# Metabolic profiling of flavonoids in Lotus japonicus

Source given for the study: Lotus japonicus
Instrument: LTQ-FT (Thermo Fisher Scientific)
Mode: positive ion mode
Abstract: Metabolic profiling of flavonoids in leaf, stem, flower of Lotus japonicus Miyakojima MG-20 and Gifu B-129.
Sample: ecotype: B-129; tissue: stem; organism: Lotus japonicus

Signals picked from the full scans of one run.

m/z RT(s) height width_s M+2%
216.5546 2037 1.0e4 9 -
317.0655 2037 8.5e3 10 -
641.1566 2038 2.2e4 13 -
308.0005 2038 2.1e4 6 -
309.9977 2039 2.7e4 39 -
1190.3271 2039 1.6e4 12 -
742.2269 2039 1.1e4 11 -
919.2713 2039 9.5e3 8 -
595.1970 2041 2.0e4 15 -
674.1304 2041 2.0e4 21 48
1051.2292 2041 8.5e3 7 -
1243.2426 2042 3.4e4 18 -
605.6541 2042 2.7e4 18 -
813.2446 2042 2.6e4 8 -
271.1878 2042 2.0e4 6 -
249.2059 2042 1.9e4 30 -
1203.4393 2042 1.7e4 10 31
672.1333 2042 1.6e4 7 -
308.5754 2042 1.3e4 12 -
605.6437 2042 1.1e4 18 -
774.3750 2042 8.9e3 6 -
622.1253 2043 1.6e4 8 -
626.1220 2043 1.1e4 10 -
606.1624 2043 9.5e3 6 -
1254.2372 2044 1.3e4 16 -
308.5742 2045 1.4e4 21 -
703.0846 2045 8.4e3 11 -
358.0865 2047 1.0e4 10 -
1155.2749 2048 1.2e4 9 23
810.8932 2049 8.9e3 22 -
249.2058 2050 1.6e4 6 -
460.1448 2050 1.3e4 9 -
304.6409 2050 8.1e3 21 -
271.1878 2051 3.0e4 15 -
534.2115 2051 2.5e4 21 -
495.1131 2052 2.0e4 8 -
540.9467 2052 8.2e3 18 -
963.2752 2053 1.2e4 8 -
739.2567 2054 8.3e3 7 -
235.1803 2056 2.2e4 14 -
